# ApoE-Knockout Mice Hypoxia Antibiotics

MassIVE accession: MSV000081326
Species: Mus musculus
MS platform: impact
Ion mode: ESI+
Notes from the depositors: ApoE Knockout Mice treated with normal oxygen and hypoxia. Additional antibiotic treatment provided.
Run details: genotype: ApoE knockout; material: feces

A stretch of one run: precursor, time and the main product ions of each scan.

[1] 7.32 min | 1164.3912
weak [<5%]: 86.0942, 467.2513, 469.2505, 625.5270, 697.4827, 724.4325, 749.5093, 760.4996, 785.5732, 786.6050, 808.5177 | medium [5-20%]: 146.9619, 147.9913, 164.9935, 184.1038, 185.0794, 198.0872, 577.4448, 577.5204, 599.5002, 600.5093, 601.2037, 626.5078, 723.3624, 724.4973, 760.5829, 761.5822, 782.4268, 784.5801, 808.5844, 809.6031 | strong [20-50%]: 146.9825, 723.4913, 783.5676 | very strong [>50%]: 184.0736, 782.5659

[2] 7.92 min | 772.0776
weak [<5%]: 215.1624, 369.9047, 578.5160, 599.4957, 632.4493, 710.5201, 711.4918, 724.4736, 760.5797 | medium [5-20%]: 185.0781, 577.5233, 723.4915 | strong [20-50%]: 146.9814 | very strong [>50%]: 184.0738

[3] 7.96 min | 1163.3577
medium [5-20%]: 164.9919, 185.0735, 198.0848, 574.4814, 577.5196, 599.4443, 600.4489, 600.5169, 601.5111, 625.5222, 698.4689, 724.3158, 725.4711, 725.5200, 749.5146, 750.5178, 757.5499, 760.5787, 761.5933, 782.4064, 782.4453, 783.4770, 784.4963, 784.6547, 786.6003, 800.5709, 808.5798 | strong [20-50%]: 599.5022, 724.4969, 784.5753 | very strong [>50%]: 146.9821, 184.0736, 723.4938, 782.5634, 783.5676

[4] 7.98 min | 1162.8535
weak [<5%]: 93.0677, 121.0988, 147.9888, 149.0955, 151.1447, 186.0678, 601.5079, 602.5127, 749.4984, 761.4929, 761.5892, 770.8266, 775.6445, 782.6701, 783.6447, 785.6426, 786.5338, 787.6009 | medium [5-20%]: 86.0990, 185.0795, 577.5162, 578.5286, 600.5004, 724.4986, 725.5024, 760.5831, 784.5723, 786.5993, 808.5958, 809.5768 | strong [20-50%]: 146.9813, 599.4984, 723.4899, 783.5685 | very strong [>50%]: 184.0734, 782.5663

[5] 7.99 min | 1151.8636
weak [<5%]: 164.9948, 504.3503, 577.5248, 600.5109, 724.4970, 761.4835, 784.5769, 785.5767, 786.5873 | medium [5-20%]: 146.9821, 185.0776, 186.0794, 198.0918, 599.5010, 600.4979, 723.4957, 756.5518, 761.5873, 762.5819, 774.6071, 782.4900 | strong [20-50%]: 760.5851, 782.5627, 783.5679 | very strong [>50%]: 184.0740
